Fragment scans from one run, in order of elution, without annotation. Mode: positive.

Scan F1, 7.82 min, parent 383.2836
[271.151, 100]
[233.185, 30]
[287.121, 16]
[272.155, 15]
[251.093, 14]
[296.303, 14]
[147.092, 14]
[250.950, 14]
[338.680, 12]
[177.107, 11]
[297.071, 10]
[248.109, 9]
[209.118, 9]
[364.325, 8]

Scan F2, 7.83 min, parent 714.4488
[714.450, 100]
[711.506, 7]
[199.093, 4]
[232.092, 3]
[479.248, 3]
[710.498, 3]
[419.224, 3]
[89.056, 2]
[101.056, 2]
[288.149, 2]
[463.254, 2]
[374.958, 2]
[375.189, 2]
[454.133, 2]

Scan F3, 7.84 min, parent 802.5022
[802.499, 100]
[798.543, 11]
[171.070, 6]
[600.424, 5]
[463.249, 4]
[799.626, 4]
[306.128, 4]
[303.153, 4]
[85.060, 3]
[125.043, 3]
[523.278, 3]
[139.069, 3]
[183.098, 3]
[199.101, 3]

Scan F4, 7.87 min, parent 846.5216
[846.527, 100]
[807.992, 10]
[843.583, 9]
[842.585, 9]
[518.141, 8]
[199.094, 8]
[409.226, 8]
[344.173, 7]
[449.965, 7]
[479.238, 7]
[419.227, 7]
[773.032, 7]
[797.552, 7]
[233.169, 6]

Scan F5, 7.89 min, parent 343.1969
[343.193, 100]
[341.355, 13]
[174.073, 12]
[258.984, 11]
[295.110, 10]
[295.152, 10]
[233.065, 9]
[341.268, 9]
[161.063, 9]
[208.971, 8]
[228.003, 8]
[251.076, 8]
[271.838, 7]
[277.100, 7]

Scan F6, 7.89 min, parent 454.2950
[437.358, 100]
[199.128, 55]
[113.023, 52]
[390.212, 50]
[210.124, 46]
[261.116, 44]
[265.177, 44]
[281.018, 44]
[451.300, 39]
[174.081, 38]
[299.140, 38]
[325.178, 38]
[387.216, 36]
[327.200, 35]

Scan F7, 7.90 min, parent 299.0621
[299.063, 100]
[283.029, 36]
[290.765, 18]
[293.947, 14]
[248.094, 13]
[276.969, 13]
[196.083, 12]
[218.060, 11]
[195.008, 11]
[285.017, 11]
[282.048, 10]
[284.035, 10]
[115.035, 10]
[185.011, 9]

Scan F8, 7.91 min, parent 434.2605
[434.262, 100]
[431.247, 45]
[432.277, 40]
[431.753, 23]
[133.075, 21]
[124.079, 20]
[157.099, 17]
[265.169, 17]
[367.710, 16]
[378.213, 16]
[117.087, 16]
[431.430, 16]
[209.116, 15]
[107.061, 14]

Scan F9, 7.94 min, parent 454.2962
[451.307, 100]
[156.100, 65]
[217.125, 60]
[262.108, 58]
[299.172, 58]
[177.110, 53]
[209.115, 53]
[387.747, 53]
[226.139, 52]
[234.190, 52]
[261.114, 52]
[134.087, 50]
[210.107, 50]
[298.164, 48]

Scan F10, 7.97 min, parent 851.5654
[851.574, 100]
[847.538, 21]
[847.630, 13]
[808.017, 11]
[357.057, 6]
[383.805, 6]
[848.523, 5]
[201.149, 5]
[654.147, 5]
[573.300, 5]
[849.560, 5]
[237.164, 4]
[523.691, 4]
[234.169, 4]

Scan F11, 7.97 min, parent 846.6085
[846.608, 100]
[842.579, 35]
[175.137, 29]
[175.103, 27]
[233.178, 27]
[271.142, 27]
[807.986, 27]
[273.130, 23]
[360.211, 23]
[843.602, 23]
[313.991, 21]
[796.542, 21]
[843.086, 21]
[553.850, 20]

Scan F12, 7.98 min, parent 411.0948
[411.097, 100]
[409.237, 14]
[144.074, 3]
[207.047, 3]
[201.187, 2]
[225.067, 2]
[218.994, 2]
[154.943, 2]
[177.112, 2]
[326.935, 2]
[341.862, 2]
[226.044, 2]
[361.178, 2]
[367.932, 2]

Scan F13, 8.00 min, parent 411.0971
[411.097, 100]
[409.234, 43]
[127.034, 7]
[133.085, 6]
[253.139, 6]
[303.123, 6]
[319.038, 6]
[394.963, 6]
[87.039, 6]
[166.086, 6]
[233.041, 6]
[326.111, 6]
[212.027, 5]
[209.098, 5]

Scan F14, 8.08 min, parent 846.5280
[846.533, 100]
[842.575, 17]
[523.408, 15]
[313.275, 12]
[337.167, 10]
[309.171, 9]
[844.600, 8]
[113.122, 7]
[830.472, 7]
[285.165, 7]
[593.710, 7]
[597.256, 7]
[165.124, 6]
[193.104, 6]

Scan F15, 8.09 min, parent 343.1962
[343.199, 100]
[189.044, 13]
[252.016, 13]
[218.102, 12]
[268.961, 9]
[327.197, 9]
[341.675, 9]
[200.876, 8]
[276.918, 7]
[229.884, 7]
[240.091, 6]
[321.166, 6]
[315.087, 5]
[321.121, 5]

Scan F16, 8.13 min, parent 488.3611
[471.331, 100]
[488.363, 56]
[359.210, 36]
[472.333, 25]
[89.057, 25]
[133.084, 15]
[277.218, 14]
[121.062, 10]
[473.340, 9]
[122.066, 7]
[134.094, 6]
[147.078, 6]
[209.119, 6]
[331.199, 6]

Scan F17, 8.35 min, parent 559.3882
[89.055, 100]
[277.215, 97]
[177.111, 96]
[233.190, 93]
[165.092, 66]
[559.391, 64]
[403.236, 53]
[515.359, 47]
[447.269, 42]
[121.060, 40]
[129.054, 23]
[257.095, 20]
[353.220, 20]
[516.343, 20]

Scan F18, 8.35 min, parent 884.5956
[884.594, 100]
[277.214, 21]
[313.278, 19]
[301.170, 14]
[867.567, 13]
[233.194, 12]
[133.083, 11]
[557.415, 10]
[134.103, 10]
[175.096, 9]
[273.145, 9]
[257.249, 9]
[688.217, 9]
[632.855, 8]

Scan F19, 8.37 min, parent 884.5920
[884.592, 100]
[278.224, 20]
[175.128, 16]
[277.214, 16]
[87.041, 15]
[178.113, 14]
[310.200, 13]
[868.566, 13]
[119.045, 13]
[881.557, 13]
[131.077, 12]
[237.022, 12]
[463.252, 11]
[267.945, 11]

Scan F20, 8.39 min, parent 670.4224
[670.423, 100]
[133.085, 8]
[89.055, 5]
[303.143, 5]
[169.192, 5]
[235.191, 5]
[221.146, 5]
[155.064, 5]
[171.059, 4]
[557.301, 4]
[87.040, 4]
[597.295, 4]
[668.432, 4]
[263.109, 4]

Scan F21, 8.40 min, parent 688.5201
[688.527, 100]
[89.056, 27]
[277.219, 23]
[672.500, 21]
[686.396, 20]
[685.384, 19]
[177.111, 17]
[671.495, 16]
[85.097, 13]
[133.082, 11]
[672.449, 10]
[233.196, 10]
[175.093, 9]
[685.427, 9]

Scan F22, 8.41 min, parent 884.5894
[884.586, 100]
[233.186, 14]
[868.582, 13]
[89.053, 13]
[177.112, 13]
[277.214, 11]
[121.059, 10]
[359.011, 9]
[233.163, 8]
[247.164, 8]
[298.178, 8]
[491.873, 8]
[797.108, 8]
[867.636, 8]

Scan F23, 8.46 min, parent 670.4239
[670.425, 100]
[419.222, 3]
[155.067, 3]
[288.165, 3]
[331.163, 3]
[667.479, 3]
[431.225, 3]
[596.873, 2]
[667.451, 2]
[436.207, 2]
[174.038, 2]
[541.318, 2]
[391.212, 2]
[259.110, 2]

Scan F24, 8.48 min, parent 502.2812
[502.280, 100]
[374.172, 24]
[385.196, 19]
[500.299, 16]
[480.724, 14]
[185.134, 14]
[159.099, 13]
[305.108, 13]
[280.179, 12]
[439.235, 12]
[460.228, 12]
[287.124, 11]
[351.031, 10]
[83.088, 10]

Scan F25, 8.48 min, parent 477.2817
[477.276, 100]
[474.346, 52]
[474.389, 35]
[475.289, 24]
[475.358, 23]
[326.215, 21]
[431.036, 20]
[210.120, 20]
[452.039, 20]
[194.138, 18]
[459.290, 17]
[474.310, 16]
[451.707, 15]
[177.067, 15]

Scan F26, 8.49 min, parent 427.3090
[315.182, 100]
[165.089, 93]
[277.217, 70]
[271.155, 44]
[89.055, 37]
[233.191, 36]
[121.062, 34]
[133.087, 30]
[246.981, 25]
[295.078, 24]
[205.112, 23]
[163.100, 22]
[244.901, 22]
[272.157, 21]

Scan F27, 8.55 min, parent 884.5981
[884.600, 100]
[133.084, 25]
[313.280, 25]
[521.388, 18]
[867.604, 13]
[291.162, 13]
[790.577, 11]
[334.231, 11]
[507.421, 11]
[227.128, 10]
[572.173, 10]
[191.104, 9]
[299.190, 9]
[600.776, 9]

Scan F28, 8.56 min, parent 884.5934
[884.600, 100]
[233.191, 31]
[147.081, 15]
[867.576, 14]
[309.176, 13]
[861.171, 11]
[221.148, 11]
[239.231, 11]
[757.473, 10]
[134.088, 9]
[457.847, 9]
[723.467, 9]
[880.622, 9]
[121.057, 9]

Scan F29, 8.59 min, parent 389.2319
[389.233, 100]
[387.229, 32]
[319.295, 9]
[196.084, 8]
[218.098, 7]
[284.133, 7]
[314.900, 7]
[371.236, 7]
[329.848, 6]
[89.048, 5]
[372.232, 5]
[356.083, 5]
[298.155, 4]
[181.125, 3]

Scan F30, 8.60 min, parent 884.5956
[884.599, 100]
[233.193, 35]
[277.215, 15]
[645.472, 10]
[867.550, 10]
[91.059, 9]
[313.276, 9]
[82.032, 9]
[253.147, 9]
[520.266, 9]
[659.363, 8]
[211.135, 8]
[390.977, 8]
[321.230, 7]

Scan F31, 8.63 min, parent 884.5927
[884.597, 100]
[233.185, 24]
[868.565, 22]
[277.209, 16]
[867.590, 16]
[547.948, 16]
[177.106, 15]
[649.143, 14]
[807.086, 14]
[669.436, 13]
[673.601, 13]
[89.057, 12]
[171.063, 12]
[440.795, 12]

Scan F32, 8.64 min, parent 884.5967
[884.598, 100]
[233.194, 20]
[89.054, 17]
[277.216, 16]
[882.575, 13]
[287.150, 12]
[313.273, 12]
[867.561, 12]
[881.596, 10]
[620.538, 10]
[659.363, 10]
[486.403, 9]
[881.560, 9]
[149.126, 9]

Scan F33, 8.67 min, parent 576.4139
[576.415, 100]
[559.387, 38]
[233.189, 11]
[560.390, 11]
[447.264, 9]
[277.215, 8]
[133.085, 6]
[177.110, 5]
[165.091, 3]
[121.064, 3]
[89.056, 3]
[147.081, 2]
[221.145, 2]
[149.095, 2]

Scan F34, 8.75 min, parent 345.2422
[345.242, 100]
[343.193, 12]
[325.155, 2]
[295.123, 2]
[321.181, 2]
[177.113, 2]
[209.052, 2]
[160.058, 2]
[343.704, 2]
[277.034, 2]
[340.971, 2]
[261.991, 2]
[325.210, 1]
[233.070, 1]

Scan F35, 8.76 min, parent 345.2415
[345.242, 100]
[327.206, 12]
[343.198, 9]
[123.117, 4]
[271.045, 3]
[316.184, 3]
[124.985, 3]
[221.138, 2]
[277.074, 2]
[159.999, 2]
[147.028, 2]

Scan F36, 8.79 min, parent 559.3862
[559.389, 100]
[277.217, 49]
[133.083, 40]
[447.264, 26]
[233.188, 26]
[89.055, 18]
[448.263, 17]
[175.099, 15]
[87.040, 15]
[500.288, 13]
[279.161, 13]
[471.324, 13]
[557.594, 12]
[353.194, 11]

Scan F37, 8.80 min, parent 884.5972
[884.588, 100]
[133.084, 28]
[233.192, 28]
[147.079, 20]
[259.231, 19]
[867.523, 16]
[149.093, 15]
[177.120, 15]
[843.140, 15]
[333.976, 14]
[349.231, 14]
[729.433, 14]
[662.024, 13]
[479.751, 13]

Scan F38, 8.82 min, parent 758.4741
[758.478, 100]
[755.531, 11]
[331.172, 9]
[183.095, 7]
[199.093, 7]
[756.527, 7]
[435.220, 6]
[479.262, 6]
[754.525, 5]
[507.279, 5]
[627.956, 5]
[681.267, 5]
[507.259, 5]
[304.150, 5]

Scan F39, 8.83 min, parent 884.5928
[884.591, 100]
[133.084, 18]
[89.059, 15]
[353.248, 14]
[277.222, 11]
[132.055, 10]
[233.191, 10]
[193.122, 9]
[880.503, 9]
[269.167, 8]
[353.218, 8]
[531.257, 8]
[857.005, 8]
[420.259, 7]

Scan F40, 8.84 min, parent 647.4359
[647.442, 100]
[133.084, 42]
[277.213, 38]
[221.137, 37]
[89.056, 37]
[278.222, 25]
[581.180, 21]
[265.167, 20]
[543.262, 18]
[175.109, 14]
[189.005, 14]
[378.234, 14]
[254.143, 13]
[120.046, 13]

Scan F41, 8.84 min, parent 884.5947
[884.602, 100]
[233.191, 41]
[133.083, 31]
[867.576, 18]
[247.166, 14]
[277.216, 12]
[147.080, 12]
[261.195, 12]
[175.089, 11]
[360.996, 10]
[449.534, 9]
[459.266, 8]
[868.562, 8]
[659.934, 8]

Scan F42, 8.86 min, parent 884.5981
[884.594, 100]
[867.555, 16]
[133.082, 16]
[175.088, 14]
[317.196, 14]
[277.217, 12]
[233.185, 11]
[702.409, 9]
[876.533, 9]
[318.680, 9]
[466.211, 9]
[495.078, 8]
[701.447, 8]
[563.284, 8]

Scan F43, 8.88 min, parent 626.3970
[626.399, 100]
[188.067, 6]
[232.092, 5]
[391.190, 5]
[171.067, 5]
[577.311, 5]
[624.236, 4]
[303.135, 4]
[259.095, 4]
[276.119, 4]
[348.711, 4]
[419.221, 4]
[606.412, 4]
[166.080, 4]

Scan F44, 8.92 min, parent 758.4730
[758.472, 100]
[754.541, 8]
[348.172, 6]
[685.371, 6]
[507.269, 5]
[419.217, 5]
[107.083, 5]
[263.940, 5]
[371.720, 4]
[629.218, 4]
[660.300, 4]
[755.572, 4]
[147.069, 4]
[329.039, 4]

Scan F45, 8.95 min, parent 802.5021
[802.500, 100]
[799.541, 8]
[391.197, 7]
[623.433, 6]
[229.113, 6]
[695.205, 6]
[551.297, 6]
[215.093, 6]
[319.228, 5]
[798.529, 5]
[524.278, 5]
[530.381, 4]
[135.114, 4]
[224.153, 4]

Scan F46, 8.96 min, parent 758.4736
[758.477, 100]
[754.508, 5]
[756.530, 4]
[155.066, 4]
[297.173, 4]
[259.201, 4]
[479.256, 4]
[175.129, 4]
[119.083, 3]
[320.351, 3]
[476.845, 3]
[525.165, 3]
[91.071, 3]
[600.545, 3]

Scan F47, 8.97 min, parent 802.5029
[802.506, 100]
[463.253, 9]
[375.194, 9]
[127.038, 7]
[507.284, 6]
[798.553, 6]
[529.348, 6]
[437.046, 6]
[133.082, 5]
[701.427, 5]
[199.097, 5]
[799.562, 5]
[349.241, 4]
[552.301, 4]

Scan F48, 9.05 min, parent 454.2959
[387.733, 100]
[451.288, 88]
[166.100, 81]
[89.057, 71]
[388.216, 71]
[390.224, 71]
[163.113, 67]
[336.174, 64]
[378.229, 64]
[107.082, 62]
[451.255, 60]
[331.163, 57]
[387.220, 57]
[165.068, 55]

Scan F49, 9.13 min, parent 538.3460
[538.343, 100]
[199.094, 6]
[465.221, 3]
[287.150, 3]
[148.036, 3]
[424.174, 3]
[389.888, 2]
[514.914, 2]
[498.491, 2]
[319.009, 2]
[173.034, 2]
[215.088, 2]
[332.977, 2]
[117.061, 2]

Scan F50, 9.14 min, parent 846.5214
[846.528, 100]
[843.576, 27]
[842.601, 11]
[843.497, 11]
[825.541, 10]
[547.259, 9]
[842.519, 9]
[842.557, 9]
[381.205, 9]
[735.115, 9]
[844.521, 9]
[171.068, 8]
[134.084, 8]
[230.152, 8]

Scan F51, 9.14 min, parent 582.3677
[582.371, 100]
[331.169, 6]
[171.061, 5]
[347.169, 4]
[509.272, 4]
[271.154, 4]
[562.409, 4]
[324.228, 3]
[527.507, 3]
[516.365, 3]
[574.875, 3]
[579.364, 3]
[579.453, 3]
[523.289, 3]

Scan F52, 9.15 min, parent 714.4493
[714.447, 100]
[711.513, 6]
[287.144, 5]
[89.060, 5]
[199.091, 5]
[216.102, 4]
[139.074, 4]
[303.143, 4]
[137.063, 4]
[375.196, 4]
[99.074, 3]
[280.107, 3]
[233.191, 3]
[479.227, 3]

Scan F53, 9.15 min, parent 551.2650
[551.266, 100]
[549.255, 48]
[533.258, 31]
[463.213, 17]
[405.207, 11]
[460.225, 11]
[237.142, 10]
[523.274, 10]
[446.232, 9]
[477.202, 8]
[445.193, 8]
[449.176, 8]
[392.192, 8]
[549.308, 7]

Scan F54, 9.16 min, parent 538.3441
[538.342, 100]
[465.246, 7]
[117.088, 5]
[296.184, 5]
[216.103, 5]
[317.033, 4]
[442.743, 4]
[483.221, 4]
[133.084, 4]
[255.158, 4]
[262.082, 4]
[477.557, 4]
[172.071, 4]
[234.196, 4]

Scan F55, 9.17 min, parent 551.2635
[549.252, 100]
[551.265, 46]
[419.189, 13]
[449.230, 13]
[327.938, 8]
[521.259, 8]
[421.240, 7]
[420.238, 7]
[522.249, 7]
[186.133, 6]
[493.270, 6]
[436.876, 5]
[225.053, 5]
[249.129, 5]

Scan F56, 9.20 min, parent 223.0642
[209.003, 100]
[223.065, 80]
[207.031, 65]
[137.063, 38]
[162.969, 38]
[196.972, 36]
[156.947, 33]
[177.955, 30]
[212.936, 20]

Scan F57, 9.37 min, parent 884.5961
[884.598, 100]
[233.191, 36]
[277.217, 32]
[133.085, 22]
[89.055, 15]
[858.463, 13]
[660.376, 12]
[347.089, 12]
[148.084, 11]
[627.275, 11]
[868.584, 11]
[196.047, 10]
[881.626, 10]
[389.060, 10]

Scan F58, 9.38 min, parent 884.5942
[884.596, 100]
[627.272, 27]
[867.520, 19]
[497.319, 18]
[121.063, 17]
[133.088, 15]
[177.112, 14]
[659.363, 13]
[654.587, 12]
[628.261, 12]
[347.116, 11]
[340.856, 10]
[165.089, 9]
[234.195, 9]

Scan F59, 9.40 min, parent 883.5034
[883.507, 100]
[281.177, 19]
[520.412, 15]
[313.284, 8]
[721.453, 7]
[538.419, 6]
[233.191, 5]
[465.213, 5]
[282.182, 5]
[405.131, 5]
[537.417, 4]
[627.257, 4]
[722.461, 4]
[868.572, 4]

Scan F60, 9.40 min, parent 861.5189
[519.406, 100]
[313.279, 74]
[281.176, 64]
[520.409, 53]
[207.137, 42]
[537.412, 37]
[538.422, 17]
[314.274, 16]
[282.177, 14]
[521.411, 13]
[189.124, 10]
[93.065, 10]
[147.110, 9]
[520.366, 8]

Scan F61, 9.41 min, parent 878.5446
[519.407, 100]
[537.415, 90]
[281.179, 82]
[313.273, 50]
[538.419, 42]
[520.423, 26]
[207.139, 24]
[633.642, 23]
[659.369, 13]
[282.179, 13]
[876.656, 13]
[239.237, 13]
[628.258, 13]
[189.122, 12]

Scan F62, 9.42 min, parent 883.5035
[883.503, 100]
[520.400, 26]
[89.056, 25]
[277.216, 20]
[627.246, 17]
[867.569, 17]
[313.274, 15]
[881.601, 13]
[314.282, 12]
[519.407, 11]
[243.137, 10]
[133.098, 10]
[233.188, 9]
[116.042, 8]

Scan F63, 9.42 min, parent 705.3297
[608.269, 100]
[691.459, 86]
[277.216, 83]
[133.084, 58]
[233.190, 49]
[89.056, 40]
[475.213, 35]
[692.471, 34]
[609.266, 31]
[121.062, 26]
[447.220, 22]
[610.269, 22]
[535.238, 20]
[536.232, 19]

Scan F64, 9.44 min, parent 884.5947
[884.598, 100]
[233.190, 46]
[133.082, 34]
[89.055, 19]
[321.242, 19]
[357.046, 15]
[177.111, 15]
[867.580, 13]
[882.297, 12]
[881.639, 12]
[216.101, 11]
[234.194, 10]
[145.038, 9]
[175.089, 9]

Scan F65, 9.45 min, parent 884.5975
[884.599, 100]
[233.189, 15]
[133.081, 13]
[882.623, 11]
[648.092, 9]
[881.615, 9]
[272.154, 8]
[823.550, 8]
[308.052, 8]
[254.151, 8]
[522.425, 8]
[183.047, 7]
[292.225, 7]
[228.976, 7]

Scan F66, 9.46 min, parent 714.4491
[714.447, 100]
[699.523, 13]
[199.101, 10]
[177.108, 7]
[259.115, 6]
[711.506, 5]
[641.340, 5]
[463.249, 5]
[287.148, 4]
[375.200, 4]
[503.310, 3]
[712.492, 3]
[214.139, 3]
[280.213, 3]

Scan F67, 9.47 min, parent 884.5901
[884.589, 100]
[277.217, 20]
[177.112, 9]
[867.573, 7]
[233.187, 7]
[213.181, 5]
[868.557, 5]
[484.963, 5]
[732.454, 5]
[150.064, 5]
[166.096, 5]
[497.844, 5]
[89.051, 4]
[260.254, 4]

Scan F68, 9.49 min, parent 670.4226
[670.424, 100]
[667.273, 10]
[655.502, 9]
[667.470, 6]
[347.171, 5]
[419.244, 5]
[89.057, 5]
[171.067, 5]
[668.282, 4]
[202.082, 4]
[656.493, 4]
[435.238, 4]
[331.179, 4]
[561.215, 4]

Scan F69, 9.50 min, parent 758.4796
[758.477, 100]
[755.519, 10]
[419.228, 7]
[685.380, 5]
[608.245, 5]
[700.219, 5]
[127.031, 4]
[192.150, 4]
[507.263, 4]
[349.243, 4]
[278.231, 4]
[287.151, 4]
[375.200, 4]
[232.090, 3]

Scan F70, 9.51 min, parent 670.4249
[670.427, 100]
[419.231, 6]
[89.055, 5]
[666.462, 5]
[133.088, 4]
[227.122, 3]
[598.330, 3]
[171.062, 3]
[130.999, 3]
[185.081, 3]
[667.483, 3]
[517.242, 3]
[246.109, 3]
[623.206, 3]

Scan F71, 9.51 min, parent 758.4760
[758.477, 100]
[755.500, 7]
[754.537, 6]
[754.505, 4]
[234.187, 4]
[737.474, 3]
[419.231, 3]
[331.173, 3]
[480.283, 3]
[209.086, 3]
[303.221, 3]
[391.203, 3]
[231.191, 3]
[243.125, 3]

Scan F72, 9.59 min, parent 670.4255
[670.423, 100]
[667.464, 5]
[597.329, 5]
[331.175, 5]
[155.066, 4]
[666.491, 4]
[262.107, 4]
[199.094, 4]
[347.175, 3]
[435.097, 3]
[332.186, 3]
[442.189, 3]
[623.299, 3]
[216.100, 2]

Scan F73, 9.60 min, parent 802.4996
[802.504, 100]
[798.534, 12]
[799.480, 6]
[133.083, 5]
[799.549, 5]
[287.146, 4]
[435.222, 4]
[692.853, 4]
[101.057, 3]
[229.145, 3]
[87.014, 3]
[546.199, 3]
[463.249, 3]
[233.195, 3]

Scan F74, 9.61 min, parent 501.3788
[501.380, 100]
[317.160, 5]
[315.184, 5]
[452.945, 4]
[459.278, 4]
[349.235, 4]
[150.131, 4]
[403.255, 3]
[481.396, 3]
[259.204, 3]
[101.059, 3]
[336.872, 3]
[427.274, 3]
[166.087, 3]

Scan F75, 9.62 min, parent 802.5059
[802.500, 100]
[798.553, 10]
[463.255, 6]
[551.297, 5]
[799.542, 5]
[366.935, 4]
[173.043, 4]
[731.445, 4]
[523.280, 4]
[583.208, 3]
[254.149, 3]
[479.256, 3]
[271.157, 3]
[568.326, 3]

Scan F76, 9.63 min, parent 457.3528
[457.354, 100]
[331.172, 4]
[151.148, 3]
[438.353, 3]
[199.099, 3]
[240.004, 3]
[315.856, 3]
[381.157, 3]
[454.798, 3]
[93.068, 2]
[133.085, 2]
[192.908, 2]
[123.072, 2]
[427.306, 2]

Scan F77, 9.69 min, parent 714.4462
[714.448, 100]
[711.507, 6]
[243.124, 5]
[641.351, 5]
[710.497, 4]
[233.170, 4]
[585.360, 4]
[199.101, 4]
[521.365, 4]
[435.212, 3]
[392.195, 3]
[303.145, 3]
[479.250, 3]
[215.090, 3]

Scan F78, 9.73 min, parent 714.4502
[714.449, 100]
[641.359, 6]
[199.095, 6]
[711.508, 5]
[479.250, 4]
[622.278, 4]
[184.110, 4]
[693.476, 4]
[710.487, 3]
[233.192, 3]
[246.120, 3]
[428.976, 3]
[257.156, 3]
[263.105, 3]

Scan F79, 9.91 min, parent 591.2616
[591.260, 100]
[532.243, 15]
[531.240, 14]
[284.923, 11]
[444.236, 9]
[241.146, 9]
[216.102, 8]
[576.272, 8]
[517.221, 8]
[419.233, 7]
[460.253, 7]
[506.227, 7]
[91.049, 7]
[588.347, 7]

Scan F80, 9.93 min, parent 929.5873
[507.405, 100]
[313.271, 50]
[508.406, 31]
[651.446, 29]
[314.288, 20]
[81.066, 19]
[275.190, 16]
[587.477, 14]
[670.470, 14]
[413.205, 13]
[669.449, 13]
[179.102, 13]
[511.274, 13]
[285.146, 12]

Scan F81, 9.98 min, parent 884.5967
[884.587, 100]
[233.190, 27]
[277.217, 21]
[133.083, 15]
[89.052, 11]
[87.040, 11]
[133.098, 10]
[131.069, 9]
[881.568, 9]
[867.595, 9]
[868.595, 8]
[149.091, 8]
[539.235, 7]
[696.621, 7]

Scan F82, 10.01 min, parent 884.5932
[884.591, 100]
[233.194, 17]
[867.581, 16]
[277.219, 15]
[87.042, 12]
[133.080, 12]
[89.056, 12]
[868.558, 10]
[234.199, 10]
[131.068, 10]
[199.070, 9]
[842.443, 9]
[117.094, 8]
[619.395, 8]

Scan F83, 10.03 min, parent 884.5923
[884.594, 100]
[277.216, 24]
[233.184, 17]
[89.056, 12]
[867.587, 12]
[133.083, 11]
[141.056, 10]
[382.299, 9]
[610.864, 9]
[321.235, 7]
[177.128, 7]
[868.601, 7]
[456.105, 7]
[867.500, 7]

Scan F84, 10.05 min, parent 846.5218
[846.522, 100]
[842.574, 18]
[717.406, 9]
[843.563, 8]
[639.357, 7]
[843.493, 6]
[317.176, 6]
[567.310, 5]
[717.762, 5]
[150.067, 5]
[520.272, 5]
[135.080, 5]
[148.936, 5]
[194.123, 5]

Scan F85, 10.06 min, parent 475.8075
[467.793, 100]
[467.299, 71]
[464.809, 61]
[177.112, 60]
[411.728, 57]
[348.223, 54]
[204.115, 49]
[304.191, 48]
[209.118, 45]
[222.145, 44]
[293.205, 43]
[473.327, 40]
[457.370, 39]
[89.056, 38]

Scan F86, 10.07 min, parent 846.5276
[846.526, 100]
[842.571, 11]
[844.412, 7]
[262.096, 6]
[779.520, 6]
[757.386, 6]
[167.108, 5]
[171.082, 5]
[165.095, 5]
[486.981, 4]
[842.433, 4]
[408.864, 4]
[435.258, 4]
[446.911, 4]

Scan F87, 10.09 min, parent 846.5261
[846.524, 100]
[842.564, 43]
[331.213, 30]
[313.203, 15]
[826.567, 11]
[567.305, 9]
[551.449, 9]
[149.104, 8]
[507.283, 8]
[808.014, 7]
[552.442, 7]
[134.087, 6]
[295.194, 6]
[313.235, 6]

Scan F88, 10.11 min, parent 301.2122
[301.213, 100]
[258.251, 49]
[240.239, 15]
[87.049, 15]
[136.120, 14]
[133.084, 13]
[201.096, 13]
[85.093, 12]
[243.158, 11]
[161.051, 11]
[259.186, 11]
[276.278, 11]
[283.180, 11]
[137.133, 10]

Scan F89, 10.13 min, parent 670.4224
[670.421, 100]
[435.223, 6]
[667.466, 5]
[331.223, 4]
[171.062, 3]
[331.175, 3]
[650.460, 3]
[597.318, 3]
[668.475, 3]
[243.117, 3]
[262.098, 2]
[210.122, 2]
[347.174, 2]
[303.148, 2]

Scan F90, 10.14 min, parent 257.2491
[257.249, 100]
[103.070, 19]
[97.096, 18]
[177.109, 16]
[237.222, 12]
[83.082, 11]
[145.116, 9]
[95.082, 8]
[99.115, 8]
[117.086, 7]
[133.082, 7]
[167.143, 7]
[254.140, 7]
[121.081, 6]

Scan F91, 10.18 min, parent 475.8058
[89.055, 100]
[467.299, 74]
[165.089, 65]
[276.164, 52]
[133.089, 50]
[277.216, 45]
[177.107, 42]
[188.108, 42]
[348.232, 35]
[407.201, 33]
[411.225, 33]
[459.305, 33]
[387.099, 30]
[410.252, 30]

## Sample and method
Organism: Citrus sinensis
Mass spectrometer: maXis 4G
Material: leaf
Extract: ethanol (100%)
Study: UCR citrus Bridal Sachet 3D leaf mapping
